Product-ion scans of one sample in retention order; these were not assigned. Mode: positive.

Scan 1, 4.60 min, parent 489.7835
86.0975 8
115.0860 10
126.0561 6
136.0772 20
155.0795 7
173.1288 22
183.1491 13
198.1307 12
199.1069 9
211.1458 7
217.1330 10
226.0966 10
226.1212 44
227.1155 9
229.1551 100
230.1534 8
243.1105 10
245.1277 9
246.1354 7
323.1716 6
324.1324 6
326.2082 44
327.2133 8
337.2278 7
340.1644 48
341.1509 12
425.2554 10
453.2529 9

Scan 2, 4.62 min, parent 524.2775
120.0805 16
126.0525 8
167.1193 8
171.1491 67
172.1509 9
195.1140 10
199.1440 20
217.1339 36
227.1059 7
229.1550 8
245.1166 100
246.1160 7
342.1834 36
343.1844 11
358.2119 13
376.6833 36
377.1840 17
377.6839 6
425.2079 85
425.7105 33
426.2139 12
427.2701 14
455.2665 40
456.2657 7
472.2882 17
480.2547 6
486.2688 12
508.2416 24

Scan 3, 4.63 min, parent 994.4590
233.1296 21
261.1225 68
262.1270 12
276.1321 7
279.1338 11
358.1330 18
359.1232 18
376.1855 100
377.1871 21
478.1924 8
488.1777 10
489.2662 22
505.2034 23
506.1943 23
507.1944 10
521.2705 6
574.2479 7
590.2928 10
591.2770 17
601.2660 11
618.2849 35
619.2742 53
620.2719 14
716.3347 8
878.4094 13
879.3978 19
880.3936 7
994.4541 34

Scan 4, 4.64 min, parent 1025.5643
199.1437 2
245.1138 5
342.1811 9
355.1606 4
356.1469 2
373.1711 6
427.2702 2
455.2648 10
456.2691 3
472.2917 4
486.2691 3
554.3325 2
555.3313 3
583.3234 32
584.3253 10
653.3992 9
654.4026 3
682.3921 4
730.3771 2
753.4666 2
781.4575 41
782.4607 18
783.4647 4
810.4038 2
827.4268 100
828.4299 44
829.4343 11
1025.5587 65

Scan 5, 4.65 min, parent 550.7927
133.0602 7
136.0752 29
155.0805 22
183.1487 26
184.1510 4
213.0859 19
217.1323 24
218.1378 3
230.1129 100
231.1161 12
233.1279 3
235.1424 19
236.1451 3
240.1700 8
245.1274 15
252.1344 14
261.1243 3
263.1385 9
337.2233 40
338.2253 7
342.1810 3
360.1893 3
365.2172 22
366.2225 4
399.2011 9
484.2920 4
496.2609 3
512.2819 3

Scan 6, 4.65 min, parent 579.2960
110.0735 6
116.0724 5
120.0798 15
141.1006 7
167.0814 26
169.0956 6
183.1518 9
185.0918 12
209.1650 6
212.1040 17
213.1022 5
229.1549 100
230.1594 15
235.1075 11
238.1150 5
245.1304 7
256.1296 11
309.1426 23
314.1487 10
326.1686 6
332.1557 10
342.1815 5
419.1862 7
449.1989 6
455.2636 8
516.2072 7
534.2202 22
535.2188 11

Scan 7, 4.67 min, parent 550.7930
120.0821 3
127.0873 3
133.0611 6
136.0755 26
137.0783 3
155.0819 27
183.1489 25
184.1526 3
213.0876 22
217.1341 26
230.1136 100
231.1154 10
235.1434 18
236.1480 4
240.1723 10
245.1284 15
246.1314 3
252.1335 16
253.1382 3
263.1388 12
269.1613 3
337.2235 44
338.2262 10
360.1920 3
365.2173 24
366.2204 5
399.2024 9
484.2913 3

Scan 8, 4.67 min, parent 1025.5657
199.1434 3
245.1131 5
296.1958 2
342.1826 9
355.1601 4
356.1457 2
373.1711 6
455.2650 10
456.2710 2
472.2927 3
486.2675 4
555.3312 4
583.3231 32
584.3270 10
585.3323 2
653.4037 9
654.4083 4
682.3923 5
753.4617 2
781.4609 40
782.4634 19
783.4623 5
810.4008 2
827.4307 100
828.4330 42
829.4337 12
1025.5641 58

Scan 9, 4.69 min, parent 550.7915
120.0810 3
127.0861 3
133.0613 7
136.0757 29
155.0813 29
183.1491 23
184.1534 3
213.0871 20
217.1335 21
218.1363 4
224.1402 3
230.1133 100
231.1153 13
235.1441 22
240.1713 12
245.1282 14
252.1347 16
253.1367 3
263.1396 11
337.2232 46
338.2244 8
342.1823 3
360.1921 4
365.2177 20
366.2215 4
399.2026 13
400.2057 4
484.2923 3

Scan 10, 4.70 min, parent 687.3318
167.0815 10
171.0765 4
183.1476 4
184.1081 5
185.0919 5
189.0862 6
195.0757 4
212.1030 20
217.0820 26
229.1547 100
230.1585 13
288.1181 10
309.1451 7
314.1469 4
332.1580 4
343.1961 4
419.1892 3
423.2223 3
437.1647 4
440.2495 17
441.2520 4
516.2105 6
534.2197 21
535.2228 6
605.2552 4
619.2700 3
647.3015 6
648.3035 3

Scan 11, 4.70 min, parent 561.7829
120.0812 16
136.0757 64
137.0794 6
155.0811 27
156.0841 6
183.1514 21
213.0853 21
217.1341 48
218.1372 8
224.1387 5
230.1143 100
231.1196 11
232.1218 5
235.1452 48
236.1486 8
240.1711 12
245.1309 19
252.1318 19
261.1194 5
263.1384 22
337.2238 33
338.2285 15
360.1953 7
361.1935 5
365.2183 24
399.2053 7
468.2663 6
527.3150 5

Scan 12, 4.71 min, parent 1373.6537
212.1033 11
229.1556 30
440.2502 66
441.2541 13
534.2199 12
553.3343 10
601.2630 3
605.2588 4
619.2750 5
647.3023 8
706.3007 3
755.3889 5
803.3203 3
821.3307 11
822.3298 5
906.4187 8
907.4210 3
916.4043 15
917.4075 7
934.4136 69
935.4161 34
936.4146 8
1086.5463 4
1087.5443 4
1145.5100 6
1146.5114 6
1356.6472 3
1373.6533 100

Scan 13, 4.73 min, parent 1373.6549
212.1019 16
229.1542 31
230.1580 5
440.2502 64
441.2542 20
442.2611 4
534.2225 12
535.2251 3
553.3371 10
619.2706 5
647.3115 5
648.3161 6
706.3043 4
755.4029 5
821.3300 10
822.3373 6
906.4242 5
907.4297 6
916.4047 12
917.4084 9
934.4142 61
935.4180 32
936.4269 8
937.4302 3
1086.5397 7
1145.5167 10
1146.5059 5
1373.6575 100

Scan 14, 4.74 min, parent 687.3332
120.0812 3
157.0965 3
167.0808 8
171.0772 4
183.1490 3
184.1079 6
185.0930 5
189.0860 5
195.0755 5
212.1028 19
213.1243 3
217.0819 25
229.1548 100
230.1571 9
264.1342 4
288.1174 8
309.1458 8
314.1474 5
332.1581 3
343.1977 6
440.2493 13
472.2112 3
516.2075 5
534.2199 20
535.2225 6
619.2713 3
619.3051 3
647.3043 5

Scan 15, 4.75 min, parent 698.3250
171.0777 5
183.1515 7
185.0900 6
189.0875 9
211.1443 8
212.1044 11
217.0819 31
218.0860 4
229.1553 100
230.1569 10
238.1183 4
244.1322 6
279.1552 3
288.1229 6
309.1447 8
332.1566 4
343.1957 6
401.1899 5
423.2245 4
440.2520 6
462.2346 5
516.2127 4
534.2180 12
535.2244 4
555.2639 4
575.3250 4
605.2548 4
641.2853 4

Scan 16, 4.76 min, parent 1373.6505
212.1015 18
229.1569 24
230.1695 6
343.1980 5
440.2502 76
441.2510 16
454.1901 4
534.2313 13
553.3286 11
554.3479 5
601.2876 6
603.2717 6
646.2163 5
647.3110 9
803.2972 7
821.3380 18
827.3651 6
906.4152 8
916.4199 16
934.4200 57
935.4242 35
936.4206 8
1086.5531 8
1145.5121 12
1146.4969 6
1158.5804 5
1356.6357 5
1373.6589 100

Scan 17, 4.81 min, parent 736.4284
116.0698 6
197.1291 4
200.1387 8
213.1238 100
214.1272 12
215.1308 4
217.1329 9
228.1356 4
229.1572 5
230.1029 4
243.1318 3
244.1373 4
245.1306 9
246.1349 4
263.1357 6
308.1950 3
312.1974 5
325.1844 3
326.2037 5
360.1931 9
397.2383 3
411.2146 3
523.2510 3
537.3063 6
594.3291 3
618.2931 3
620.3648 4
638.3541 11

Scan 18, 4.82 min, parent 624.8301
393.9717 2
455.9868 2
475.9910 2
477.9893 4
540.0070 11
558.0172 3
622.0297 100
623.0333 20

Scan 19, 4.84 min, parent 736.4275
116.0738 9
120.0775 7
136.0771 5
197.1322 6
200.1397 9
213.1238 100
214.1247 11
215.1358 5
217.1340 10
229.1521 6
230.1119 5
233.1202 6
243.1339 7
244.1288 9
245.1300 19
246.1327 10
263.1411 5
278.1553 6
308.2007 7
360.1931 17
361.1947 6
375.1787 5
409.2409 7
527.3108 4
620.3378 4
622.0283 12
638.3468 8
640.2064 6

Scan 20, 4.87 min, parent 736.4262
120.0785 5
183.1474 10
185.1665 6
197.1291 5
200.1445 6
211.1490 5
213.1247 100
214.0730 6
214.1287 5
215.1429 7
217.1319 9
218.1400 5
227.1024 5
229.1510 12
231.0617 5
243.1435 5
245.1296 13
263.1350 5
297.2155 5
313.1890 6
326.2134 14
337.2247 6
360.1899 15
496.3203 7
574.8033 5
622.0317 5
638.3439 12
733.3433 6

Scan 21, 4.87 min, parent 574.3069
110.0711 35
116.0693 38
127.0891 12
132.1077 12
167.0665 16
183.1486 13
187.1084 100
198.0886 11
215.0977 10
219.1469 14
223.1624 10
226.1208 10
229.1550 52
230.1086 10
244.1312 11
245.1350 20
251.1427 18
263.1362 14
323.1570 11
364.2351 11
366.1739 13
399.2151 14
449.2192 20
455.2528 10
473.3015 13
539.2811 11
562.3141 12
572.3102 31

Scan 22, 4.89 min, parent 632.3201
155.0804 11
156.0832 5
183.1502 12
197.1277 10
211.1459 5
213.0855 14
213.1227 24
217.1328 17
218.1372 5
229.1545 8
230.1135 100
231.1151 5
245.1324 10
252.1350 14
277.1585 8
305.1492 15
337.2240 36
340.1645 11
341.1654 6
343.1658 11
361.1763 5
365.2177 15
399.2037 9
400.2035 5
453.2413 7
474.2186 5
609.3334 13
610.3403 6

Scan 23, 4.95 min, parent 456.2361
86.0950 6
116.0674 11
120.0832 13
136.0771 100
137.0784 11
155.0908 6
199.1065 12
200.1148 6
217.1359 27
219.1480 12
229.1218 10
229.1580 31
235.1476 27
239.1102 7
245.1273 16
286.1762 8
292.1317 16
294.1380 7
314.1460 6
345.1934 6
362.1682 7
377.1732 7
383.2274 21
384.2628 6
387.1960 8
393.1874 7
439.1896 18
449.2272 6

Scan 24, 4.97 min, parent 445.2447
119.0496 6
120.0831 8
127.0864 24
136.0758 100
137.0783 15
155.0821 51
156.0855 7
183.1490 6
217.1350 81
218.1343 10
229.1548 95
230.1568 17
233.1309 5
235.1431 47
245.1282 40
246.1322 5
252.1360 7
254.1508 6
261.1239 6
263.1417 10
286.1771 31
287.1788 7
302.1521 6
342.1773 6
383.2287 30
384.2307 6
399.2021 22
400.2097 5

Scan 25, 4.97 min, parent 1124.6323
342.1807 8
344.1814 9
454.2294 3
455.2647 10
456.2682 3
472.2401 10
472.2907 3
473.2411 2
486.2702 2
555.3281 3
583.3227 34
584.3259 11
585.3251 4
653.4009 8
654.4035 3
682.3925 4
781.4583 52
782.4621 22
783.4635 6
827.4269 3
829.4391 3
909.4728 3
926.4959 98
927.4984 49
928.5005 13
929.5050 2
1124.6321 100

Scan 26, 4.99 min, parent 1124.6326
342.1815 9
344.1821 10
427.2724 2
454.2293 4
455.2221 2
455.2660 12
456.2667 3
472.2401 11
472.2908 4
473.2442 2
486.2708 3
555.3320 3
583.3245 39
584.3274 13
585.3282 4
653.4031 9
654.4048 4
682.3923 6
781.4606 53
782.4633 24
783.4674 5
827.4299 4
829.4429 3
909.4736 2
926.4977 100
927.5005 48
928.5059 13
1124.6305 87

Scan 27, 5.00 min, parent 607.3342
133.0722 3
136.0782 16
155.0832 10
156.0846 3
183.1487 22
185.1639 18
200.1383 6
213.0884 9
213.1611 6
217.1313 8
230.1154 100
231.1132 4
240.1714 9
244.1313 3
245.1255 8
252.1363 8
261.1273 7
337.2243 27
338.2262 5
365.2166 19
366.2254 5
376.2223 4
380.1975 6
399.2079 6
473.2794 4
581.3441 4
592.3506 4
594.3219 5

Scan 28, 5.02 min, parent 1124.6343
342.1828 10
344.1812 9
427.2722 3
454.2320 4
455.2661 13
456.2679 4
472.2430 11
472.2916 4
555.3342 5
583.3257 44
584.3276 15
585.3281 4
653.3997 8
654.4091 3
682.3937 6
753.4670 3
781.4621 57
782.4641 23
783.4682 6
827.4328 4
828.4253 3
829.4502 3
909.4825 3
926.4985 100
927.5026 50
928.5054 13
929.5041 3
1124.6339 98

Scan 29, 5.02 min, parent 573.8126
120.0791 11
171.1497 60
172.1496 11
199.1069 32
199.1438 22
200.1115 9
217.1334 33
227.1043 31
229.1182 19
245.1286 35
342.1822 42
343.1860 9
344.1840 35
358.2148 12
359.2109 9
425.2123 10
426.2153 26
426.7240 12
427.2733 15
455.2628 33
456.2709 16
472.2906 24
474.7445 100
475.2458 57
475.7463 10
476.2436 9
486.2738 9
555.3207 11

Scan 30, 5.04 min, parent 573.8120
118.0884 16
120.0811 22
126.0560 16
171.1488 100
195.1115 16
199.1082 57
199.1453 20
217.1359 48
227.1024 36
229.1194 35
229.1569 26
245.1253 49
326.1682 16
342.1804 57
343.1848 18
344.1817 61
345.1878 21
358.2124 23
426.2186 27
427.2715 26
428.2771 17
455.2647 52
456.2677 31
472.2914 37
474.7439 65
475.2451 86
555.3309 23
566.3041 16

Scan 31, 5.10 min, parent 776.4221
120.0791 9
148.0606 12
169.1334 7
197.1275 16
230.1180 22
244.1276 13
245.1154 100
246.1145 16
263.1375 9
296.1980 30
326.2032 10
331.1521 10
343.1806 8
373.1767 7
430.2303 7
441.2542 8
455.2598 9
468.3169 8
472.2887 9
473.2907 9
496.3051 17
583.3262 29
584.3287 11
626.3572 18
707.4065 12
708.4073 9
725.4222 20
726.4181 14

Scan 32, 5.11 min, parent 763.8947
129.1065 8
140.0725 13
177.1061 8
181.0896 8
183.1489 13
205.1011 8
230.1107 9
244.0987 8
244.1296 100
245.1220 25
252.1291 16
263.1386 18
279.1382 12
287.1351 8
302.1461 9
310.2090 10
326.2057 14
337.2210 15
365.2261 20
460.1996 8
510.2584 10
583.3337 10
635.3217 8
656.3395 15
681.3398 8
683.7952 9
690.2996 8
762.3627 8

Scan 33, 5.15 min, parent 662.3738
120.0802 5
148.0605 5
197.1291 9
199.1099 9
209.0917 9
217.1356 6
227.1018 5
245.1133 100
246.1179 11
280.1669 5
296.1923 6
297.1903 9
298.1788 14
342.1825 10
355.1649 4
369.2533 6
397.2454 18
427.2702 6
428.2860 5
455.2617 5
472.2897 6
496.3132 24
497.3174 7
555.3311 4
556.3228 4
583.3195 15
584.3229 8
593.3717 6

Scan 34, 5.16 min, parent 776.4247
119.0824 9
169.1362 8
197.1275 10
209.0913 8
217.1327 8
229.1584 7
230.1110 18
245.1139 100
246.1213 13
296.1968 29
331.1631 16
332.1598 11
342.1799 19
355.1766 9
395.2639 15
397.2542 8
455.2706 19
456.2614 8
496.3059 9
527.2871 8
556.3398 6
583.3212 41
584.3195 13
608.3489 7
682.3780 10
707.4048 10
725.4161 26
726.4247 8

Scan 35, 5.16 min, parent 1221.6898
245.1121 5
296.1959 13
338.1278 3
373.1677 3
393.2441 6
395.2597 5
424.2609 3
455.2602 14
492.3174 9
583.1195 4
583.3298 30
584.3296 10
651.3979 3
682.3894 4
736.4413 4
781.4598 5
827.3150 4
827.3595 5
827.4286 51
828.4344 30
829.4261 5
830.4339 4
849.5216 7
977.5699 28
978.5826 8
979.6215 5
1025.5659 4
1221.6852 100

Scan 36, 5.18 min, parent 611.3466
120.0822 7
126.0598 5
148.0613 7
169.1333 25
195.1130 7
197.1275 33
198.1285 8
199.1437 5
201.1232 7
209.0916 6
217.1335 8
227.1020 7
245.1151 100
246.1190 6
296.1983 24
342.1815 25
355.1620 7
393.2469 6
395.2635 20
427.2728 9
441.2601 6
455.2696 15
456.2695 7
472.2951 7
492.3130 9
555.3281 6
583.3247 22
584.3243 14

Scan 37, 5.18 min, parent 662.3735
171.1085 9
181.0974 10
185.0903 10
197.1291 9
199.0946 11
213.0837 8
229.1568 9
230.1141 8
231.0943 12
243.1348 9
244.1307 21
245.1136 100
246.1228 18
296.1996 22
298.1755 11
342.1868 13
355.1633 13
359.2037 8
369.2451 8
397.2455 31
455.2677 11
472.2928 13
496.3080 28
555.3348 9
582.2947 9
583.3171 43
584.3281 8
622.0310 18

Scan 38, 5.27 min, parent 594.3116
115.0827 6
120.0798 12
147.0748 7
148.0623 14
207.0874 7
213.1601 8
217.1303 18
218.1355 6
229.1542 11
242.1520 7
244.1267 16
245.1144 100
273.1162 6
314.1860 9
342.1820 51
343.1895 10
344.2083 6
355.1780 8
427.2730 10
442.2520 8
455.2678 24
456.2738 11
472.2983 8
473.2917 8
554.3206 7
555.3331 10
583.3243 37
584.3301 13

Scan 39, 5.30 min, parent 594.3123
120.0789 18
147.0753 12
175.1192 8
183.1164 7
183.1495 7
195.1113 9
198.1145 15
213.1527 7
229.1505 11
230.1168 7
234.1319 16
241.1591 13
244.1277 11
245.1115 100
246.1220 7
297.1766 7
314.1820 19
342.1777 45
343.1890 8
376.2315 7
427.2698 25
455.2650 18
456.2687 17
472.2955 10
486.2635 7
554.3140 7
556.3239 8
583.3270 31

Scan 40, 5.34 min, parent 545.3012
127.0775 10
136.0721 8
141.0976 9
155.0792 37
173.1281 96
174.1341 9
183.1478 10
201.1231 63
211.1046 20
217.1331 40
229.1536 100
230.1616 18
233.1281 12
235.1425 14
245.1296 25
252.1353 12
261.1216 17
263.1400 9
270.1406 8
286.1755 21
287.1766 13
300.1905 31
337.2231 10
383.2294 34
384.2289 22
399.1992 13
453.2111 8
454.1883 9

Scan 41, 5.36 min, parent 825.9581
197.1277 21
199.1098 26
227.1074 40
229.1181 17
230.1144 36
245.1228 10
247.1284 13
296.1973 21
331.1619 23
342.1791 18
344.1825 100
345.1864 27
395.2662 17
397.2460 14
427.2713 9
455.2652 21
472.2889 11
496.3069 15
555.3310 15
583.3237 60
584.3260 31
585.3304 10
626.3645 15
627.3564 10
707.4070 25
708.4103 11
725.4186 42
726.4259 38

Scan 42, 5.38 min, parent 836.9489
86.0964 10
169.1301 21
183.1149 9
197.1301 9
199.1101 15
212.1062 9
227.1024 25
229.1207 12
230.1127 52
247.1257 12
326.1701 11
331.1617 35
344.1829 100
345.1904 21
397.2507 14
454.2267 10
472.2220 9
472.2805 14
583.3229 30
584.3314 10
608.3396 12
626.3513 10
627.3576 14
681.4042 9
707.4127 17
725.4225 31
726.4148 26
836.9474 13

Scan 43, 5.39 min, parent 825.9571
169.1335 9
197.1290 15
199.1084 23
227.1021 56
229.1172 9
230.1143 21
247.1291 18
296.1980 30
298.1721 10
331.1599 12
344.1813 100
345.1852 25
395.2636 16
397.2474 12
427.2691 8
454.2297 11
455.2636 16
472.2913 14
496.3122 11
555.3169 8
583.3238 59
584.3253 20
608.3450 16
626.3583 14
707.4058 16
708.4016 10
725.4179 35
726.4196 18

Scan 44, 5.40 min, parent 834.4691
120.0818 11
227.1025 27
229.1201 12
229.1534 14
230.1157 67
244.1321 16
247.1249 20
263.1418 11
296.1985 32
331.1595 22
342.1815 12
344.1829 100
345.1824 18
373.1146 11
395.2657 18
397.2405 12
428.2280 11
455.2137 12
455.2598 23
472.2334 13
486.2593 11
583.3197 48
608.3366 14
626.3513 19
707.4046 19
725.4236 48
726.4308 11
831.9567 15

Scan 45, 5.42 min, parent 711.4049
197.1263 10
199.1081 50
199.1390 12
200.1118 9
217.1333 11
227.1033 69
228.1037 16
229.1194 31
230.1166 11
245.1298 11
247.1270 11
296.1942 14
298.1749 39
299.1846 9
342.1805 29
343.1823 9
344.1802 100
345.1852 21
369.2461 9
397.2441 65
398.2440 11
427.2778 12
455.2675 21
468.3180 10
496.3138 57
497.3127 17
583.3243 51
584.3296 15

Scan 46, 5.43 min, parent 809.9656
159.1126 4
169.1368 4
186.0774 4
195.1125 4
200.1382 7
201.1306 4
211.1455 4
215.1385 4
227.1046 5
228.1264 6
263.1396 50
264.1406 9
314.1744 4
326.2101 4
327.2102 6
360.1912 100
361.1939 11
409.2385 7
422.2368 6
426.2384 4
460.2674 5
507.3389 4
563.2155 4
589.1865 4
602.3279 4
638.3660 8
796.4489 4
798.7234 4

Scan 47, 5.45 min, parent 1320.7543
197.1297 16
294.1828 6
294.3402 6
367.2673 9
384.2233 5
389.2271 7
423.2632 6
455.2754 6
492.3084 7
566.3054 8
583.3289 9
736.4222 11
811.4520 6
849.5339 6
850.5209 13
851.5270 6
926.4948 52
927.4966 20
928.4957 10
966.2639 6
977.5928 18
977.6790 6
978.5449 6
1013.7126 6
1026.5905 6
1069.8375 6
1174.4138 6
1320.7550 100

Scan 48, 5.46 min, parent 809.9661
186.0766 6
197.1278 5
200.1396 10
227.1020 6
228.1300 9
229.1569 6
244.1351 5
245.1281 5
263.1422 27
286.1743 5
308.1988 7
326.2080 4
360.1927 100
361.1949 23
369.2886 4
409.2423 5
430.2942 4
436.1774 8
459.2564 6
540.1851 4
542.6498 4
581.3332 5
610.3521 4
611.3497 5
616.2033 5
622.0703 5
638.3588 8
639.3468 4

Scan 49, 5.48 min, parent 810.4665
147.0835 6
149.9752 6
186.0731 7
195.1117 6
197.1354 7
200.1397 8
215.1394 6
244.1316 10
263.1390 62
264.1391 8
284.2103 6
296.2037 8
341.2109 5
344.1829 5
360.1430 10
360.1936 100
361.1940 29
362.2044 8
458.2815 7
535.3423 6
548.3309 6
560.5784 7
594.3148 9
610.3545 7
638.3472 8
676.7626 5
703.8409 6
792.4199 6

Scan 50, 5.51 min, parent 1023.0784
195.1151 3
197.1278 3
200.1421 4
204.0548 3
263.1398 14
340.1500 8
360.1930 100
361.1913 13
361.2631 3
363.2148 3
366.1742 3
388.1665 3
410.2002 3
453.2410 6
455.2658 4
459.2650 3
540.2722 4
634.8448 3
635.3624 5
636.3509 3
638.3428 5
644.0205 4
653.3610 14
654.3624 9
867.2717 3
893.7509 3
920.2266 3
990.3484 3

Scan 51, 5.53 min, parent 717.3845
148.0620 10
167.1205 15
169.1322 18
197.1382 12
208.1073 9
217.1354 11
245.1138 100
246.1140 20
282.1456 9
292.1310 13
296.1987 11
310.1425 41
342.1810 24
343.1845 16
344.1823 13
381.2156 48
409.2089 84
410.2108 17
427.2749 19
455.2659 25
472.3040 12
508.2772 43
509.2769 25
583.3254 70
584.3337 19
585.3322 10
607.3407 14
683.3875 10

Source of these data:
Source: Staphylococcus aureus
Mass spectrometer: impact
Run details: strain: TCH1516; medium: RPMI + 10% LB; time: 1.0 h; method: positive polarity, MS2
Study: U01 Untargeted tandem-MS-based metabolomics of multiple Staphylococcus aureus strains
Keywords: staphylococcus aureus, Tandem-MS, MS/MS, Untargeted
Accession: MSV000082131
